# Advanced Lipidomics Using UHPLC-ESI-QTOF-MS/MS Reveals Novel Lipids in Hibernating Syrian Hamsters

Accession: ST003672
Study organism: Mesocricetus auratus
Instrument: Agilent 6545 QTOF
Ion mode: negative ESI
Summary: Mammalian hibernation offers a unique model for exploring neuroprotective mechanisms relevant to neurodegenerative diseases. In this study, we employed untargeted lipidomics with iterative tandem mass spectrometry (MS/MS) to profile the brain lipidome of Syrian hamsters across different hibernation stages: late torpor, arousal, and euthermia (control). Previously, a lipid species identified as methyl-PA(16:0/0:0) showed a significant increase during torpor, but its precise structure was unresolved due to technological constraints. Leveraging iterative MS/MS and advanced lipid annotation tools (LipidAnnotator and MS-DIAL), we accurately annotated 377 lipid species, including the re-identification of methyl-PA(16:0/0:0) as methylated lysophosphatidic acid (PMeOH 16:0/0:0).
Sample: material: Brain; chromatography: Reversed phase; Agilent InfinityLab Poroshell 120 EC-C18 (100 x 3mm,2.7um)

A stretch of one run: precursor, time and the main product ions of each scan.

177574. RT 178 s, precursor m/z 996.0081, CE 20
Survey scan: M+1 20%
245.9179 [16.2] 346.7321 [15.0] 357.9305 [88.1] 379.9302 [32.9] 469.9457 [45.6] 503.9716 [20.1] 565.9622 [18.3] 581.9606 [100.0] 603.3828 [18.8] 603.9600 [72.2] 693.9667 [68.9] 705.9982 [14.9] 761.0474 [14.3] 789.9808 [18.9] 805.9794 [62.4] 827.9865 [25.4] 869.7007 [28.4] 900.8517 [18.1]

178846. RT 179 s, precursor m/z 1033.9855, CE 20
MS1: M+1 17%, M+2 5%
68.9966 [6.3] 112.9852 [100.0] 1033.9818 [3.7]

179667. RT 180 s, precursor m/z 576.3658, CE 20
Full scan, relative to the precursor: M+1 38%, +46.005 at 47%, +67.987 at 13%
53.0659 [3.0] 108.0114 [7.8] 127.0388 [14.2] 281.2474 [100.0] 281.7506 [2.9] 282.2418 [5.6] 312.9847 [4.1] 369.7570 [5.9] 376.1655 [3.1] 379.2581 [3.2] 391.2280 [10.8] 393.4721 [3.1] 393.8993 [3.1] 397.3136 [4.5] 420.6641 [3.6] 452.2832 [3.7] 558.4564 [4.5] 576.3694 [66.2]

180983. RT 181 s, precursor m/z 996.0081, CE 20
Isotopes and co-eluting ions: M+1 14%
183.7888 [25.7] 202.8964 [14.5] 212.1011 [18.9] 245.9181 [29.8] 341.9321 [22.3] 357.9318 [28.7] 469.9447 [32.6] 492.9470 [14.7] 581.9546 [100.0] 603.9582 [32.3] 690.3898 [15.2] 692.5463 [15.9] 693.9659 [68.1] 703.9047 [14.7] 805.9870 [64.1] 824.1057 [23.3] 884.7368 [15.6] 913.9955 [15.5]

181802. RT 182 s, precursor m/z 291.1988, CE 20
79.9567 [1.8] 80.9635 [8.8] 150.0295 [2.9] 156.9429 [5.6] 237.9590 [1.5] 291.1990 [100.0]

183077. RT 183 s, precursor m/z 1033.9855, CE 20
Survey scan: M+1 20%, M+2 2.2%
68.9957 [13.9] 112.9854 [100.0] 1033.9878 [3.8]

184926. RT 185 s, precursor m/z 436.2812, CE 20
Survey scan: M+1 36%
59.0154 [6.4] 111.0813 [2.4] 112.9861 [3.4] 140.0100 [5.1] 196.0358 [9.2] 219.1326 [6.1] 239.2342 [2.6] 255.2305 [4.4] 256.2364 [9.4] 282.1301 [2.4] 285.0557 [3.0] 301.1571 [3.2] 320.2628 [3.5] 340.3047 [4.5] 375.2357 [5.8] 375.2620 [2.5] 393.2379 [5.0] 436.2827 [100.0]

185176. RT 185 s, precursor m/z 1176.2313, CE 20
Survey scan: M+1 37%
112.8752 [4.4] 149.8169 [4.4] 150.1531 [3.4] 150.8181 [3.5] 177.1307 [3.3] 255.2308 [32.7] 255.9750 [7.7] 398.6935 [3.1] 420.2155 [3.5] 427.1608 [3.4] 538.4221 [8.3] 648.0641 [4.0] 724.7184 [3.0] 805.9821 [100.0] 806.4456 [2.9] 806.5147 [3.3] 992.1912 [4.0] 1176.2330 [28.7]

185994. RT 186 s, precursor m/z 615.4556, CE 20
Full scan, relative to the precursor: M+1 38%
61.9888 [5.6] 181.0884 [21.8] 228.9416 [6.6] 255.2335 [7.1] 256.2307 [5.6] 267.1223 [6.5] 291.1967 [4.5] 304.7278 [8.7] 337.2351 [100.0] 345.8786 [4.5] 389.2303 [8.6] 428.9005 [4.6] 436.2746 [8.1] 513.6208 [5.4] 530.8149 [11.0] 533.4560 [66.6] 534.2914 [6.2] 534.4611 [4.9]

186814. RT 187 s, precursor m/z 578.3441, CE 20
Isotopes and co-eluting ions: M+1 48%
108.0147 [6.8] 115.0415 [16.0] 131.0340 [100.0] 146.8541 [5.8] 255.1860 [10.7] 282.2525 [11.0] 285.1850 [9.1] 323.2602 [7.3] 339.1457 [11.3] 386.7183 [7.7] 405.2004 [9.4] 405.8861 [6.5] 415.1870 [6.1] 434.1259 [6.8] 460.8294 [6.5] 464.3156 [55.1] 544.1122 [5.7] 578.3467 [63.4]

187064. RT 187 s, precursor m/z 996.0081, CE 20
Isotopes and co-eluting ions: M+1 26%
265.1457 [15.2] 357.9308 [45.6] 363.0244 [18.7] 379.9300 [27.2] 469.9421 [100.0] 503.9563 [12.0] 505.9714 [11.4] 581.6783 [11.4] 581.9560 [63.8] 582.9529 [12.2] 590.0983 [13.3] 593.9791 [24.7] 603.9591 [85.8] 693.9655 [39.4] 729.8809 [11.3] 762.7934 [11.6] 804.6799 [10.9] 805.9830 [58.7]

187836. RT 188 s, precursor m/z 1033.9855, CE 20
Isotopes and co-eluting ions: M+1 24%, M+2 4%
68.9964 [6.1] 112.9853 [100.0] 1033.9839 [4.1]

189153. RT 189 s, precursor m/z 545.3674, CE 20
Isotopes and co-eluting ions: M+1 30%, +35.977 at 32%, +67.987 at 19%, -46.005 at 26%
59.0131 [43.1] 68.9959 [22.4] 76.9711 [18.5] 125.0581 [41.6] 126.1394 [28.7] 143.0681 [25.0] 169.0491 [100.0] 187.0379 [22.8] 187.0588 [69.2] 255.2303 [18.6] 260.9187 [20.9] 283.2633 [20.4] 298.0375 [27.0] 363.2634 [40.4] 451.5515 [28.8] 467.7481 [18.1] 509.3250 [26.5] 545.3685 [42.2]

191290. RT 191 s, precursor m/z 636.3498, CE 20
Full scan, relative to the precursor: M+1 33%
59.0128 [5.1] 129.0559 [3.8] 136.9461 [8.8] 141.0181 [4.8] 173.0444 [51.1] 196.0355 [7.6] 283.2626 [10.1] 284.2644 [4.7] 297.1447 [5.4] 330.8516 [4.0] 388.1889 [4.8] 410.4424 [7.4] 468.1778 [7.2] 475.8697 [6.8] 480.3125 [8.1] 604.3221 [5.0] 617.3508 [9.4] 636.3513 [100.0]

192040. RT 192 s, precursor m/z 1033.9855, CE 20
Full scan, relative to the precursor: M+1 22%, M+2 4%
68.9952 [4.1] 112.9853 [100.0] 1033.9861 [2.6]

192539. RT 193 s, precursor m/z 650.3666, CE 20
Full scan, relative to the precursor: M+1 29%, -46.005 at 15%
163.0749 [6.4] 187.0574 [6.2] 240.1919 [5.0] 255.2026 [4.7] 283.2611 [15.9] 302.0254 [5.6] 316.3374 [9.5] 323.0477 [7.1] 423.1409 [4.8] 464.1700 [4.8] 476.8430 [11.5] 480.3077 [5.2] 537.4704 [4.8] 549.2932 [4.6] 563.3367 [8.3] 607.3497 [4.9] 635.2123 [5.0] 650.3663 [100.0]

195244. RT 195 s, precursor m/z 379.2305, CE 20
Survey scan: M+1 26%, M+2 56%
96.9716 [2.8] 281.2482 [100.0] 282.2491 [4.4] 301.2150 [2.3]

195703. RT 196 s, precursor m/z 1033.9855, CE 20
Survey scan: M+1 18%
68.9958 [7.2] 112.9851 [100.0] 1033.9834 [3.3]

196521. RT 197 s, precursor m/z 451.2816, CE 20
59.0131 [4.2] 77.9373 [4.7] 78.9573 [17.0] 110.0361 [11.7] 110.9826 [3.4] 167.0094 [9.0] 268.9392 [4.8] 281.0230 [7.1] 281.2487 [12.5] 283.2632 [100.0] 284.2730 [3.4] 311.1671 [3.9] 335.2643 [4.7] 349.7573 [3.7] 353.9060 [6.3] 369.2946 [3.2] 417.3231 [5.1] 451.2841 [19.0]

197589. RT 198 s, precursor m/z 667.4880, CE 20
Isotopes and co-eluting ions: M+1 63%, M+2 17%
76.9538 [6.9] 85.0281 [4.9] 118.0347 [4.8] 129.0519 [5.7] 141.0179 [5.5] 272.9256 [5.3] 280.9579 [10.2] 281.2462 [22.4] 325.6637 [9.2] 363.2530 [66.5] 379.9252 [5.3] 447.2496 [7.1] 475.5208 [5.5] 585.4840 [100.0] 586.4900 [14.4] 592.0916 [10.6] 661.4901 [6.0] 667.4919 [5.1]

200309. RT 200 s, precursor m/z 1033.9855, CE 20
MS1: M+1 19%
68.9950 [5.5] 112.9850 [100.0] 1033.9906 [3.5]

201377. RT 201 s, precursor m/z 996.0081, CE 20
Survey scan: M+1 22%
166.9899 [21.2] 245.9179 [23.6] 357.9312 [26.7] 369.9497 [15.2] 379.9286 [29.2] 419.7393 [13.8] 469.9445 [87.4] 481.9616 [57.7] 581.9567 [100.0] 593.9786 [23.5] 603.9597 [73.2] 693.9607 [11.7] 705.9901 [13.6] 745.6817 [16.3] 805.9920 [36.5] 827.9811 [12.2] 877.4650 [15.9] 914.4089 [16.2]

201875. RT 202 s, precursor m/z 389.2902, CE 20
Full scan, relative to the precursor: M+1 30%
59.0139 [100.0]

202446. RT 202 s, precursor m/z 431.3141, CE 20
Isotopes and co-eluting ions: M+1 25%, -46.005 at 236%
44.9975 [11.9] 111.1429 [7.3] 123.0801 [8.2] 125.0044 [7.1] 149.0647 [10.7] 154.9729 [7.4] 182.9683 [10.9] 245.1555 [9.6] 315.1270 [6.8] 317.2835 [9.7] 333.8414 [9.5] 367.2649 [17.9] 377.2843 [7.7] 379.2944 [17.9] 395.2949 [100.0] 413.3012 [40.8] 414.3020 [6.8] 431.3141 [29.5]

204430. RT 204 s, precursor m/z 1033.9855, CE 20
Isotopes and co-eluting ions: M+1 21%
68.9950 [11.3] 112.9852 [100.0] 1033.9877 [4.3]

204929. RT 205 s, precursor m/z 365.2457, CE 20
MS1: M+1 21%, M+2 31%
80.9636 [16.6] 90.0240 [10.1] 96.9583 [17.0] 107.8667 [9.0] 117.0705 [16.4] 118.9694 [10.4] 151.1038 [11.8] 179.1065 [18.3] 191.1425 [18.1] 200.9524 [44.7] 231.1393 [9.4] 233.0239 [15.4] 254.1528 [17.3] 269.2524 [8.3] 282.2524 [8.7] 283.2637 [100.0] 303.2661 [28.8] 347.2564 [16.1]

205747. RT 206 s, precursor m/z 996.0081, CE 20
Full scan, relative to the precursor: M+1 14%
111.0037 [19.5] 339.1963 [19.6] 357.9324 [23.1] 379.9352 [14.1] 380.9247 [13.0] 469.9451 [100.0] 521.1693 [11.8] 581.9569 [80.7] 581.9968 [11.1] 593.9728 [42.7] 603.9633 [72.6] 692.9600 [12.7] 693.9704 [15.9] 705.9899 [20.5] 805.9844 [46.1] 860.0867 [16.0] 876.1689 [12.0] 957.0000 [14.0]

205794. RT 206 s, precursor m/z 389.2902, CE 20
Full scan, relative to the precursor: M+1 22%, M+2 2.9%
59.0139 [100.0]

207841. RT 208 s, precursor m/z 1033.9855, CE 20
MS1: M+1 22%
68.9948 [7.0] 112.9852 [100.0] 1033.9828 [3.5]

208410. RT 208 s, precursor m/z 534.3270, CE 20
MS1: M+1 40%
61.9886 [100.0] 417.1720 [2.3]

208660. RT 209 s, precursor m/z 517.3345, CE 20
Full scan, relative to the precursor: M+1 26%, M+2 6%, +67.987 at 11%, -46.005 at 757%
43.0007 [4.0] 65.0490 [3.3] 113.0240 [8.5] 116.0400 [18.2] 117.0362 [98.9] 131.0346 [49.6] 155.0683 [4.2] 169.9723 [3.0] 233.0616 [3.2] 283.2619 [11.5] 347.9308 [4.5] 379.1094 [3.9] 383.2971 [100.0] 384.3039 [7.5] 403.3033 [21.9] 404.3121 [5.2] 478.5197 [6.1] 517.3290 [3.1]

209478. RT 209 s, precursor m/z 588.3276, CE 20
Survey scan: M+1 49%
64.0295 [4.0] 152.9958 [4.8] 196.0354 [5.8] 248.2160 [6.5] 309.2791 [95.0] 310.2821 [8.4] 310.7135 [3.6] 317.7171 [4.9] 336.9215 [7.0] 359.0628 [3.0] 369.2351 [4.3] 472.8419 [3.3] 506.1426 [3.1] 506.3253 [100.0] 507.3258 [12.3] 511.2704 [5.3] 514.9907 [3.7] 548.2866 [3.4]

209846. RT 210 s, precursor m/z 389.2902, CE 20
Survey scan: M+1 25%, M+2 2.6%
59.0139 [100.0]

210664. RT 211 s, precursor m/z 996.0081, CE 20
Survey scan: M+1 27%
111.8557 [13.6] 245.9151 [18.9] 341.9302 [30.9] 357.9317 [72.3] 369.9508 [24.1] 469.9446 [94.3] 503.9639 [14.8] 581.9551 [100.0] 593.9787 [27.0] 603.9568 [39.5] 604.9624 [14.8] 693.9751 [16.8] 705.9951 [19.2] 727.9957 [17.6] 805.9832 [29.1] 827.9887 [25.8] 849.3755 [13.8] 935.8969 [15.1]

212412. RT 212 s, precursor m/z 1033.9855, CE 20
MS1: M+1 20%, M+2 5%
68.9953 [5.3] 112.9853 [100.0] 1033.9806 [3.3]

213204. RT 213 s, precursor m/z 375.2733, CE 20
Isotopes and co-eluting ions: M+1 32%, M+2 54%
44.9983 [6.6] 59.0137 [3.5] 116.0389 [5.3] 117.0363 [100.0] 241.0111 [2.1] 255.2317 [23.0] 281.2440 [2.9]

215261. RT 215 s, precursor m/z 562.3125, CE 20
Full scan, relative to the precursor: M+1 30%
88.8631 [4.6] 115.0380 [3.3] 196.0355 [6.1] 203.8280 [6.6] 205.0301 [4.5] 208.0712 [3.3] 261.1496 [6.1] 283.2649 [30.3] 284.2644 [3.9] 335.0492 [5.5] 398.9425 [6.3] 400.1527 [4.7] 406.2923 [5.1] 437.2746 [3.3] 480.3086 [100.0] 496.3093 [3.4] 518.3738 [7.5] 562.3154 [4.5]

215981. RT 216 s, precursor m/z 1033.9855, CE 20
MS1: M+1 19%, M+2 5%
68.9958 [6.3] 112.9854 [100.0] 1033.9850 [4.8]

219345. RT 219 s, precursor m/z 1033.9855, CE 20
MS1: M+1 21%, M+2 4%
68.9950 [9.6] 112.9853 [100.0] 1033.9838 [2.4]

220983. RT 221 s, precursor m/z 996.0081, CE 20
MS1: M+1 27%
141.0141 [19.8] 151.0187 [33.5] 228.1797 [9.9] 245.9180 [10.6] 301.8711 [10.5] 357.9288 [40.0] 379.9338 [19.2] 469.9445 [71.6] 481.9683 [19.6] 571.6328 [11.8] 581.9585 [100.0] 593.9703 [9.6] 603.9654 [16.2] 693.9689 [33.3] 705.9903 [16.7] 727.9826 [19.3] 805.9789 [46.3] 931.4974 [14.9]

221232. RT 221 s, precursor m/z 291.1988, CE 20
79.9563 [15.3] 80.9667 [4.9] 89.9213 [3.9] 105.9910 [1.0] 125.8585 [1.4] 126.0613 [2.9] 186.1835 [2.9] 187.1425 [3.1] 207.0058 [2.6] 250.9184 [3.1] 291.1994 [100.0]

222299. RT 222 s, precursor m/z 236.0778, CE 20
63.9618 [14.6] 114.0373 [47.3] 116.0575 [16.9] 132.0466 [100.0] 169.8386 [21.9] 177.0937 [36.1] 185.9705 [10.2] 186.0117 [7.5] 192.1142 [33.7] 203.0655 [14.2] 219.1004 [42.0]

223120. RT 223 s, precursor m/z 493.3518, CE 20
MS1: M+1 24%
59.0136 [100.0] 81.0699 [2.6] 101.0032 [3.8] 117.0534 [2.2] 122.9678 [3.4] 215.8882 [3.2] 246.9763 [4.2] 282.9536 [4.3] 283.2575 [4.0] 294.2401 [3.5] 305.2859 [3.0] 369.3151 [3.8] 388.7847 [2.1] 396.1024 [5.7] 397.3133 [2.1] 401.1114 [2.7] 433.3337 [4.5]

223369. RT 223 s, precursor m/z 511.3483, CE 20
59.0139 [100.0] 85.0273 [5.5] 109.0646 [6.5] 111.0074 [7.3] 141.0176 [22.1] 183.0031 [17.8] 216.7674 [8.4] 221.8620 [9.9] 244.9652 [6.4] 264.8923 [6.6] 266.0064 [8.3] 281.2440 [6.3] 283.2575 [8.2] 303.2370 [7.4] 343.3003 [5.4] 359.2934 [34.6] 429.2675 [6.0] 451.3291 [80.3]

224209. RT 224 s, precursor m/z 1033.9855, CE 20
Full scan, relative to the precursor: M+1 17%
68.9950 [8.5] 112.9853 [100.0] 1033.9878 [4.4]

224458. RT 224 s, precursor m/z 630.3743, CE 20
65.0966 [10.6] 91.9172 [8.6] 123.0824 [38.3] 135.0171 [8.4] 243.1629 [7.4] 251.9710 [15.4] 283.2664 [29.6] 287.9616 [6.4] 393.2306 [9.7] 431.0405 [6.4] 437.3255 [11.7] 474.1660 [8.6] 480.3089 [100.0] 481.3127 [12.4] 487.2940 [7.2] 514.4079 [14.4] 560.4537 [5.1] 630.3751 [27.7]

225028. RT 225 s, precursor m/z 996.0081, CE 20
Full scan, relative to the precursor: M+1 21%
202.8173 [13.6] 245.9181 [13.6] 327.1016 [15.9] 357.9317 [54.5] 469.9455 [46.3] 481.9683 [21.3] 552.7347 [19.5] 581.9568 [100.0] 582.9537 [13.9] 586.0953 [14.2] 593.9712 [22.4] 600.1607 [20.4] 603.9630 [57.6] 693.9685 [56.8] 718.3719 [14.4] 727.9963 [14.6] 789.9911 [18.7] 805.9852 [66.6]

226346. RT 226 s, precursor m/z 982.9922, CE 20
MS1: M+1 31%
61.9889 [100.0] 132.0106 [17.8] 141.0139 [12.4] 147.9598 [24.5] 169.9724 [21.4] 379.3575 [32.6] 506.4242 [11.3] 533.3132 [21.3] 642.7241 [26.7] 711.6323 [11.6] 795.1002 [15.5] 807.9851 [23.8] 808.9946 [54.3] 893.8837 [11.1] 900.3720 [11.1] 902.2364 [17.0] 922.4650 [15.8] 923.6267 [15.1]

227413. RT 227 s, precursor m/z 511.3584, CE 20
59.0136 [45.4] 72.0171 [4.6] 118.9696 [8.5] 137.0598 [11.0] 141.0148 [9.0] 183.0025 [4.8] 225.0005 [4.6] 251.9492 [6.3] 255.2309 [10.4] 265.0060 [13.3] 283.2589 [4.6] 328.0842 [4.7] 332.9408 [4.3] 348.0276 [8.5] 359.2884 [5.6] 408.8319 [4.1] 415.3168 [4.2] 451.3291 [100.0]

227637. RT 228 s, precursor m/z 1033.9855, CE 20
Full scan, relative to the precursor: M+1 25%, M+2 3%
68.9951 [6.1] 112.9855 [100.0] 1033.9802 [4.5]

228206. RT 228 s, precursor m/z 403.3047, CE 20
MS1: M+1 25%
59.0139 [100.0]

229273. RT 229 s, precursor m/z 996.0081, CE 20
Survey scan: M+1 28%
90.9998 [25.7] 335.9910 [11.8] 349.2537 [11.4] 357.9323 [21.4] 365.2992 [9.8] 379.9351 [13.8] 469.9441 [37.0] 503.9651 [10.3] 575.6011 [15.6] 581.9557 [100.0] 593.9787 [13.8] 603.9604 [12.6] 646.3219 [16.4] 693.9708 [47.3] 705.9906 [21.5] 805.9860 [54.5] 867.1362 [11.1] 916.0284 [14.6]

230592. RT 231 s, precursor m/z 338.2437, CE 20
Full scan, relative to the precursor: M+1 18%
62.0107 [10.2] 63.9329 [1.9] 68.9814 [1.0] 89.9481 [0.8] 98.9099 [3.5] 125.0724 [10.1] 132.0096 [5.1] 207.1505 [3.8] 215.9299 [9.8] 221.0398 [2.1] 225.1553 [1.4] 246.1471 [7.9] 246.1701 [1.1] 256.2413 [11.9] 276.2712 [6.7] 320.2312 [8.1] 321.2327 [6.0] 338.2453 [100.0]

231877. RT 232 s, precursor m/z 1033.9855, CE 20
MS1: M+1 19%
68.9955 [13.2] 112.9855 [100.0] 1033.9751 [2.7]

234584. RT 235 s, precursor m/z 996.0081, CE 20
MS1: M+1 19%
141.0138 [13.6] 245.8909 [11.8] 357.9259 [54.2] 392.9758 [13.3] 416.3563 [14.9] 469.9402 [35.6] 481.9673 [23.8] 503.9647 [13.2] 581.9594 [100.0] 582.2402 [14.2] 593.9806 [21.2] 603.9578 [31.1] 639.3667 [14.9] 690.8489 [15.0] 693.9697 [56.7] 805.9829 [55.0] 830.5120 [12.2] 920.4513 [12.4]

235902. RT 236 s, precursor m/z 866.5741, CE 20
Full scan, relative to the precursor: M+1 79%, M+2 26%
167.1068 [19.2] 242.9365 [14.5] 255.2308 [25.0] 299.8159 [13.6] 302.3665 [17.1] 342.0635 [17.1] 395.2825 [23.0] 419.2543 [15.7] 462.2967 [21.9] 678.5445 [16.0] 690.4423 [14.3] 692.4474 [22.0] 697.3564 [15.5] 729.4692 [20.4] 774.5219 [43.2] 788.5465 [64.3] 792.5348 [100.0] 847.0915 [17.6]

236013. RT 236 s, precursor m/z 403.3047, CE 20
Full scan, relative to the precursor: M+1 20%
59.0139 [100.0]

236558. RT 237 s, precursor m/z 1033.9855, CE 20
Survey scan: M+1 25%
68.9958 [7.3] 112.9850 [100.0]

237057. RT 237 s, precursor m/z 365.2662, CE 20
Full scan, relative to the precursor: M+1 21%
59.0140 [13.2] 283.2636 [100.0] 365.2691 [2.7]

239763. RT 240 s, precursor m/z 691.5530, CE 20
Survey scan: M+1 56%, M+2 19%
283.2636 [100.0] 284.2672 [8.2] 395.7361 [2.0] 407.2800 [14.2] 408.2814 [2.4]

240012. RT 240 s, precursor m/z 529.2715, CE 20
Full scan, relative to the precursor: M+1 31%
59.0137 [19.6] 125.0958 [2.5] 141.0163 [38.9] 141.0509 [4.1] 146.9343 [2.5] 181.9921 [5.2] 204.8513 [3.4] 240.9625 [3.4] 254.0715 [2.1] 282.9493 [2.8] 283.2628 [32.3] 284.2634 [6.6] 309.1050 [3.4] 364.9807 [2.5] 365.2683 [100.0] 366.2699 [7.2] 386.9204 [4.5] 493.3638 [2.6]

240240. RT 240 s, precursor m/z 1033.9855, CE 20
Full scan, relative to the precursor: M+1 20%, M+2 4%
68.9951 [4.8] 112.9854 [100.0] 1033.9941 [2.7]

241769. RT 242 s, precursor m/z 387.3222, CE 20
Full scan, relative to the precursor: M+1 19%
59.0140 [100.0] 73.0291 [2.3] 141.0167 [7.7] 142.0187 [4.1] 367.3011 [2.2]

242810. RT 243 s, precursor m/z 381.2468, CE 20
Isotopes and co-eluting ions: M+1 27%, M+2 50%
59.0131 [5.0] 70.9915 [7.6] 89.9355 [2.6] 96.9748 [6.9] 105.9194 [2.7] 198.0304 [2.2] 217.9973 [2.2] 235.1665 [3.0] 238.9223 [4.2] 262.1503 [2.5] 283.2632 [100.0] 319.3070 [3.7] 334.6878 [2.2]

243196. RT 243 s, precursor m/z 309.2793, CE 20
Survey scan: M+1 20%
309.2791 [100.0]

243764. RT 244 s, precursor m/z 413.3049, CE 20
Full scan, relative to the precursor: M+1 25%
61.9887 [0.9] 100.9996 [0.9] 123.0476 [0.8] 141.0172 [2.9] 218.1766 [0.7] 234.1900 [0.7] 248.9460 [1.8] 253.2522 [0.5] 257.0991 [1.7] 260.0270 [0.9] 272.8452 [0.6] 354.2394 [0.6] 369.2814 [2.3] 384.3028 [0.7] 385.3115 [3.4] 393.1960 [0.8] 398.2977 [0.6] 413.3056 [100.0]

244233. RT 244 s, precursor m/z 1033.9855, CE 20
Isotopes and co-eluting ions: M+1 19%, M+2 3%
68.9949 [6.4] 112.9857 [100.0] 1033.9901 [6.1]

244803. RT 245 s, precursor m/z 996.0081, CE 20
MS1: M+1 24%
129.0550 [19.3] 131.0131 [32.3] 174.0243 [12.7] 229.0836 [16.6] 245.9139 [26.6] 319.0317 [15.3] 357.9323 [38.3] 380.9281 [25.2] 406.1940 [18.4] 469.9450 [43.0] 499.2165 [14.5] 581.9568 [100.0] 603.9672 [17.3] 604.9681 [17.6] 677.9832 [15.2] 693.9723 [37.4] 805.9824 [64.0] 832.5372 [16.6]

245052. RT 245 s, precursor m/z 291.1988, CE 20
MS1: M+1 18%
79.9567 [54.7] 83.0485 [10.9] 120.9447 [4.9] 122.9691 [3.2] 149.1758 [3.0] 152.8906 [7.7] 170.0347 [3.5] 186.9476 [7.9] 190.7824 [1.2] 211.8684 [2.2] 271.1960 [3.1] 291.1992 [100.0]

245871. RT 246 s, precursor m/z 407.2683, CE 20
100.9682 [3.3] 109.0655 [2.5] 139.0403 [4.4] 160.9210 [2.5] 273.9485 [2.9] 309.2332 [4.8] 309.2793 [100.0] 310.2790 [2.3] 325.1827 [8.4] 387.2728 [7.3]

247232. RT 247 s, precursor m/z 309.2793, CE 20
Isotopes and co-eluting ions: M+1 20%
309.2796 [100.0] 309.3618 [0.7] 309.7408 [0.7]

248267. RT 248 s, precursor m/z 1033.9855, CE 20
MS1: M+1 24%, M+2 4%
68.9959 [7.0] 112.9849 [100.0] 1033.9772 [4.8]

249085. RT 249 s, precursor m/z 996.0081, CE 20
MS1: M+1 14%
109.0645 [10.4] 198.9509 [13.3] 342.0702 [15.0] 357.0114 [10.7] 357.9307 [62.4] 379.9291 [27.4] 469.9439 [44.3] 481.9617 [11.5] 484.9403 [12.5] 541.7242 [11.2] 581.9576 [100.0] 603.9604 [23.8] 689.9970 [19.1] 693.9698 [29.7] 705.9965 [13.3] 727.4927 [10.9] 805.9794 [46.7] 964.5501 [10.7]

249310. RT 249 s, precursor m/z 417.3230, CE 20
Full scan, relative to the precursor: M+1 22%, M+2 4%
59.0139 [100.0]
